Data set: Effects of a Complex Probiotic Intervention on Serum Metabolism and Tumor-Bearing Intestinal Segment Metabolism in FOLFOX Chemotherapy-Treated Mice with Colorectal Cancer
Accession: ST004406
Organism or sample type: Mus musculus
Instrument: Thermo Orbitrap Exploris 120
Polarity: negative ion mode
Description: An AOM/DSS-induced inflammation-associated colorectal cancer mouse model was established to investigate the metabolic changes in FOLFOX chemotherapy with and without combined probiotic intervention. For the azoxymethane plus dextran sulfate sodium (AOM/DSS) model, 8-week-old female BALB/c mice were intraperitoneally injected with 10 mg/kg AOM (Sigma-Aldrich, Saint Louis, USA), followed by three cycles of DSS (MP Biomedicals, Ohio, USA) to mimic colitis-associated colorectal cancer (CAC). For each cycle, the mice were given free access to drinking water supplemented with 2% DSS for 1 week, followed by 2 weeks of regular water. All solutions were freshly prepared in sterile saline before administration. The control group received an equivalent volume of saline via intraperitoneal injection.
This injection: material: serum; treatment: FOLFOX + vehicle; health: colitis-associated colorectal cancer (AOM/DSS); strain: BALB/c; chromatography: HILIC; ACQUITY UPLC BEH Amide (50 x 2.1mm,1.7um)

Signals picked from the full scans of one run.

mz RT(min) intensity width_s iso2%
301.092 0.89 3.3e5 5 -
417.024 0.89 3.0e5 5 -
433.001 0.89 2.5e5 5 -
345.092 0.89 1.5e5 3 -
393.227 0.89 1.1e5 4 -
364.090 0.89 9.3e4 3 -
129.019 0.90 2.1e6 24 -
173.118 0.90 8.8e5 6 -
377.195 0.90 3.8e5 15 -
333.206 0.90 3.7e5 5 -
208.028 0.90 3.5e5 11 -
361.113 0.90 3.1e5 4 -
902.544 0.90 2.7e5 25 -
294.929 0.90 2.0e5 11 -
411.009 0.90 1.8e5 3 -
257.077 0.90 1.7e5 6 -
461.183 0.90 1.5e5 9 -
287.185 0.90 1.3e5 3 -
323.002 0.91 7.9e5 7 -
1002.589 0.91 4.3e5 7 -
363.072 0.91 3.7e5 15 -
1006.619 0.91 3.2e5 7 -
430.063 0.91 2.5e5 6 -
479.299 0.91 2.5e5 3 -
569.331 0.91 2.3e5 4 -
339.199 0.91 2.0e5 27 -
507.035 0.91 2.0e5 4 -
490.983 0.91 1.2e5 6 -
511.166 0.91 1.2e5 7 -
392.006 0.91 1.2e5 6 -
112.051 0.91 1.2e5 13 -
417.320 0.91 9.7e4 8 -
956.603 0.92 1.7e6 6 24
982.621 0.92 1.6e6 6 -
244.975 0.92 1.4e6 7 -
391.284 0.92 8.5e5 5 -
297.982 0.92 6.9e5 9 -
527.048 0.92 5.5e5 5 -
232.027 0.92 5.0e5 5 -
121.999 0.92 4.9e5 6 -
591.352 0.92 4.6e5 15 -
978.589 0.92 4.3e5 6 -
930.590 0.92 2.9e5 6 -
1030.619 0.92 2.6e5 5 -
618.953 0.92 2.1e5 7 -
558.996 0.92 2.0e5 7 -
162.982 0.92 1.7e5 28 -
577.249 0.92 1.7e5 5 -
423.058 0.92 1.6e5 13 -
437.072 0.92 1.4e5 17 -
523.009 0.92 1.4e5 3 -
358.006 0.92 1.3e5 6 -
282.008 0.93 2.0e6 9 -
518.002 0.93 1.3e6 7 10
669.019 0.93 1.0e6 5 18
502.028 0.93 8.7e5 7 -
533.976 0.93 5.7e5 7 -
543.022 0.93 5.6e5 7 -
285.963 0.93 4.9e5 7 -
873.064 0.93 4.3e5 4 -
889.039 0.93 3.8e5 4 -
980.602 0.93 3.3e5 6 -
240.017 0.93 2.6e5 9 -
186.987 0.93 2.6e5 10 -
738.022 0.93 2.4e5 5 -
484.274 0.93 2.4e5 17 -
456.990 0.93 2.3e5 5 -
602.979 0.93 2.3e5 7 -
857.091 0.93 2.1e5 4 -
899.594 0.93 1.9e5 6 -
411.039 0.93 1.9e5 5 -
660.080 0.93 1.8e5 7 -
355.019 0.93 1.5e5 7 -
597.303 0.93 1.5e5 12 -
575.234 0.93 1.4e5 5 -
1174.610 0.93 1.4e5 5 -
860.534 0.93 1.4e5 17 -
887.559 0.93 1.4e5 15 -
116.043 0.93 1.3e5 19 -
238.064 0.93 1.3e5 12 -
342.995 0.93 1.2e5 4 -
1007.688 0.93 1.2e5 4 -
123.979 0.93 1.1e5 10 -
331.248 0.93 1.1e5 6 -
727.291 0.93 1.0e5 3 -
154.025 0.94 2.1e6 7 -
139.001 0.94 4.8e5 7 -
1009.704 0.94 3.0e5 7 -
324.064 0.94 2.7e5 9 -
127.014 0.94 2.3e5 5 -
296.956 0.94 2.2e5 5 -
753.996 0.94 2.0e5 5 -
287.961 0.94 1.9e5 9 -
561.254 0.94 1.7e5 6 -
114.936 0.94 1.5e5 11 -
118.992 0.94 1.4e5 14 -
130.087 0.94 1.3e5 17 -
765.505 0.94 1.3e5 17 -
852.537 0.94 1.2e5 11 -
349.057 0.94 1.2e5 5 -
378.083 0.94 1.1e5 3 -
83.013 0.94 9.9e4 11 -
279.034 0.96 7.6e5 11 -
617.271 0.96 6.1e5 19 -
440.059 0.96 5.1e5 8 -
335.077 0.96 2.3e5 13 -
138.019 0.96 1.7e5 25 -
254.989 0.96 1.6e5 9 -
128.046 0.96 1.5e5 6 -
157.123 0.96 1.1e5 9 -
718.536 0.96 1.0e5 7 -
644.106 0.96 9.4e4 3 -
424.086 0.97 8.6e5 8 -
226.986 0.97 4.2e5 36 -
281.088 0.97 3.9e5 7 -
149.027 0.97 3.3e5 13 -
283.012 0.97 1.5e5 7 -
353.049 0.97 1.3e5 7 -
87.045 0.97 9.4e4 7 -
582.004 0.98 3.8e5 7 63
579.265 0.98 2.4e5 7 -
109.040 0.98 2.0e5 16 -
246.980 0.98 1.8e5 43 -
128.035 0.98 1.1e5 11 -
95.025 0.98 1.1e5 12 -
157.050 0.98 1.1e5 3 -
775.545 0.98 1.1e5 15 -
124.040 0.98 9.6e4 11 -
989.655 0.98 9.3e4 9 -
114.019 0.98 9.1e4 15 -
271.075 0.98 8.4e4 3 -
194.045 0.99 9.1e5 17 -
137.986 0.99 8.6e5 23 -
186.055 0.99 2.9e5 11 -
330.037 0.99 2.2e5 12 -
471.981 0.99 1.7e5 8 -
179.996 0.99 1.6e5 22 -
296.926 0.99 1.4e5 11 -
265.066 0.99 1.4e5 5 -
369.104 0.99 1.4e5 4 -
290.087 0.99 1.4e5 3 -
119.059 0.99 1.3e5 12 -
397.124 0.99 1.3e5 12 -
206.048 0.99 1.2e5 13 -
201.131 0.99 1.1e5 5 -
126.019 0.99 1.1e5 21 -
963.638 0.99 1.0e5 13 -
483.910 0.99 9.7e4 5 -
143.034 0.99 7.8e4 8 -
382.113 1.00 7.8e5 13 -
202.071 1.00 6.6e5 6 -
314.063 1.00 4.0e5 14 -
445.206 1.00 4.0e5 7 -
337.075 1.00 3.8e5 9 -
341.109 1.00 3.4e5 5 -
583.223 1.00 2.5e5 5 -
562.013 1.00 1.7e5 6 -
961.626 1.00 1.4e5 12 -
366.985 1.00 1.3e5 9 -
863.561 1.00 1.1e5 11 -
473.201 1.00 1.0e5 4 -
207.015 1.00 9.7e4 5 -
238.047 1.00 9.5e4 4 -
76.970 1.00 8.3e4 6 -
112.999 1.00 8.3e4 8 -
459.294 1.00 7.8e4 6 -
363.217 1.01 8.0e5 16 -
577.372 1.01 3.7e5 21 -
125.024 1.01 2.1e5 11 -
242.021 1.01 1.8e5 8 -
382.959 1.01 1.3e5 9 -
296.105 1.01 1.2e5 8 -
430.207 1.01 9.9e4 5 -
118.059 1.02 1.1e6 13 -
443.986 1.02 8.1e5 8 55
286.068 1.02 4.2e5 10 -
448.181 1.02 1.7e5 6 -
328.033 1.02 1.7e5 12 -
514.323 1.02 1.5e5 11 -
683.098 1.02 1.3e5 22 -
117.060 1.02 1.1e5 10 -
564.011 1.02 1.0e5 3 -
297.242 1.02 9.7e4 10 -
179.038 1.02 8.2e4 7 -
205.159 1.03 3.1e5 25 -
106.041 1.03 1.6e5 22 -
162.939 1.03 1.5e5 9 -
383.093 1.03 1.5e5 11 -
479.953 1.03 1.3e5 6 -
198.113 1.03 1.3e5 11 -
962.629 1.03 1.2e5 9 -
457.279 1.03 1.2e5 6 -
308.098 1.03 9.8e4 6 -
257.100 1.03 9.6e4 5 -
778.573 1.03 9.3e4 12 -
284.991 1.03 7.8e4 10 -
227.053 1.04 3.3e5 11 -
235.973 1.04 3.2e5 12 -
310.113 1.04 1.9e5 9 -
541.022 1.04 1.8e5 8 -
893.608 1.04 1.6e5 11 -
289.042 1.04 1.4e5 7 -
380.087 1.04 1.4e5 3 -
270.064 1.04 1.2e5 4 -
187.960 1.04 1.0e5 6 -
155.071 1.04 9.3e4 3 -
191.082 1.04 9.0e4 3 -
870.676 1.04 8.6e4 11 -
361.235 1.04 8.1e4 4 -
156.990 1.06 1.0e6 12 -
240.035 1.06 7.5e5 27 -
137.035 1.06 5.9e5 5 -
168.033 1.06 5.3e5 6 -
313.237 1.06 4.2e5 11 -
242.069 1.06 4.1e5 5 -
147.066 1.06 3.4e5 14 -
308.116 1.06 2.6e5 10 -
226.047 1.06 2.1e5 9 -
480.308 1.06 1.9e5 17 -
302.042 1.06 1.4e5 9 -
387.121 1.06 1.4e5 3 -
305.017 1.06 1.2e5 6 -
271.082 1.06 1.2e5 3 -
143.991 1.06 1.2e5 9 -
223.019 1.06 1.1e5 7 -
499.245 1.06 1.0e5 13 -
335.221 1.06 9.9e4 9 -
245.043 1.06 9.4e4 5 -
541.260 1.06 7.7e4 6 -
355.121 1.06 6.9e4 5 -
146.965 1.07 1.1e6 9 -
295.102 1.07 1.0e6 11 -
201.025 1.07 3.0e5 20 -
364.220 1.07 1.9e5 15 -
145.050 1.07 1.8e5 9 -
117.051 1.07 1.5e5 5 -
337.235 1.07 1.4e5 9 -
926.609 1.07 9.8e4 5 -
201.112 1.07 8.9e4 6 -
275.044 1.07 8.5e4 5 -
339.253 1.07 8.3e4 8 -
363.250 1.07 8.2e4 4 -
203.128 1.07 7.9e4 7 -
517.256 1.07 7.4e4 9 -
167.061 1.07 7.0e4 3 -
159.029 1.08 5.6e5 12 -
199.058 1.08 4.1e5 9 -
478.292 1.08 1.5e5 11 -
337.118 1.08 1.3e5 20 -
873.700 1.08 1.1e5 8 -
368.215 1.08 1.1e5 12 -
193.050 1.08 1.0e5 6 -
436.951 1.08 1.0e5 11 -
202.032 1.08 1.0e5 4 -
534.018 1.08 9.4e4 7 -
341.269 1.08 8.7e4 6 -
347.185 1.08 7.7e4 3 -
217.002 1.09 1.5e6 15 -
267.107 1.09 9.5e5 9 -
177.022 1.09 3.9e5 12 -
441.248 1.09 3.6e5 11 -
354.118 1.09 3.5e5 9 -
253.071 1.09 3.1e5 5 -
327.092 1.09 2.7e5 5 -
431.300 1.09 1.7e5 5 -
167.034 1.09 1.6e5 7 -
380.173 1.09 1.6e5 22 -
433.316 1.09 1.5e5 4 -
555.315 1.09 1.2e5 5 -
232.975 1.09 1.0e5 14 -
144.030 1.09 8.7e4 9 -
497.249 1.09 7.5e4 7 -
299.097 1.10 4.8e5 4 -
229.143 1.10 3.6e5 16 -
511.253 1.10 2.4e5 5 -
405.284 1.10 2.3e5 4 -
135.066 1.10 2.2e5 4 -
539.248 1.10 2.0e5 5 -
527.320 1.10 2.0e5 3 -
429.284 1.10 1.2e5 4 -
239.076 1.10 1.2e5 7 -
171.056 1.10 1.0e5 13 -
205.035 1.10 9.9e4 5 -
377.207 1.10 9.5e4 8 -
593.271 1.10 9.2e4 12 -
234.975 1.10 8.4e4 7 -
865.640 1.11 5.2e5 7 -
377.268 1.11 5.1e5 6 -
867.656 1.11 3.3e5 6 -
163.061 1.11 2.5e5 6 -
863.625 1.11 2.5e5 6 -
144.967 1.11 1.3e5 3 -
891.659 1.11 1.1e5 5 -
238.072 1.11 1.0e5 9 -
192.051 1.11 8.9e4 4 -
835.591 1.11 8.4e4 5 -
325.064 1.12 5.8e5 3 -
331.077 1.12 4.6e5 3 -
361.124 1.12 4.2e5 3 -
299.185 1.12 2.4e5 27 -
262.024 1.12 2.4e5 4 -
448.135 1.12 2.2e5 3 -
223.081 1.12 1.7e5 3 -
188.034 1.12 1.5e5 14 -
132.946 1.12 1.2e5 3 -
294.178 1.12 1.1e5 14 -
867.548 1.12 9.7e4 13 -
175.014 1.12 9.6e4 3 -
236.092 1.13 1.2e6 6 -
424.196 1.13 7.6e5 6 -
303.082 1.13 7.3e5 3 -
290.142 1.13 6.3e5 21 -
116.972 1.13 3.5e5 5 -
135.920 1.13 2.8e5 4 -
205.028 1.13 2.8e5 19 -
301.020 1.13 2.7e5 3 -
356.074 1.13 2.0e5 10 -
209.948 1.13 1.7e5 6 -
898.542 1.13 1.7e5 6 -
192.958 1.13 1.6e5 4 -
277.998 1.13 1.4e5 3 -
419.942 1.13 1.3e5 5 -
137.917 1.13 1.1e5 3 -
118.969 1.13 1.1e5 3 -
593.368 1.13 9.0e4 10 -
426.212 1.13 8.7e4 13 -
882.549 1.13 8.6e4 9 -
200.985 1.13 8.5e4 4 -
130.014 1.13 8.1e4 10 -
575.357 1.13 7.3e4 6 -
317.065 1.13 7.3e4 3 -
552.308 1.13 7.1e4 5 -
728.557 1.13 7.0e4 4 -
477.280 1.13 6.4e4 4 -
108.901 1.15 2.1e6 3 -
369.060 1.15 1.2e6 4 -
226.011 1.15 1.1e6 11 -
119.946 1.15 8.7e5 5 -
605.270 1.15 6.1e5 4 -
111.019 1.15 5.7e5 5 -
123.902 1.15 5.0e5 12 -
200.056 1.15 4.7e5 4 -
228.009 1.15 3.2e5 12 -
183.006 1.15 3.0e5 13 -
367.044 1.15 2.9e5 3 -
201.034 1.15 2.8e5 6 -
452.277 1.15 2.2e5 7 -
276.127 1.15 2.0e5 5 -
333.995 1.15 2.0e5 5 -
198.017 1.15 1.7e5 22 -
359.186 1.15 1.6e5 13 -
169.833 1.15 1.6e5 10 -
110.024 1.15 1.6e5 5 -
166.860 1.15 1.5e5 4 -
878.515 1.15 1.4e5 4 -
607.285 1.15 1.4e5 3 -
209.968 1.15 1.3e5 5 -
421.940 1.15 1.2e5 5 -
237.123 1.15 1.2e5 14 -
161.009 1.15 9.7e4 6 -
171.888 1.15 9.4e4 3 -
488.090 1.15 7.3e4 4 -
369.227 1.16 1.9e6 11 -
820.560 1.16 1.8e6 8 48
226.995 1.16 1.6e6 15 34
405.203 1.16 8.6e5 12 30
199.037 1.16 8.1e5 9 -
397.177 1.16 5.8e5 10 30
413.245 1.16 4.0e5 9 36
182.949 1.16 3.5e5 5 -
427.260 1.16 3.0e5 5 -
868.559 1.16 3.0e5 9 54
417.203 1.16 2.9e5 5 -
121.944 1.16 2.8e5 5 -
403.188 1.16 2.5e5 9 -
850.487 1.16 2.1e5 4 -
852.490 1.16 2.0e5 4 -
899.547 1.16 2.0e5 5 -
768.529 1.16 1.9e5 8 47
152.883 1.16 1.8e5 3 -
870.622 1.16 1.7e5 16 -
880.521 1.16 1.7e5 4 -
157.061 1.16 1.7e5 20 -
300.747 1.16 1.6e5 3 -
281.175 1.16 1.6e5 11 -
432.223 1.16 1.6e5 9 -
168.857 1.16 1.5e5 3 -
866.462 1.16 1.5e5 4 -
154.036 1.16 1.5e5 17 -
150.886 1.16 1.4e5 4 -
399.193 1.16 1.4e5 10 -
577.300 1.16 1.2e5 11 -
213.029 1.16 1.2e5 3 -
171.831 1.16 1.2e5 4 -
395.098 1.16 1.2e5 9 -
114.936 1.16 1.1e5 6 -
894.492 1.16 1.1e5 4 -
221.029 1.16 1.0e5 7 -
371.103 1.16 1.0e5 3 -
917.536 1.16 9.8e4 3 -
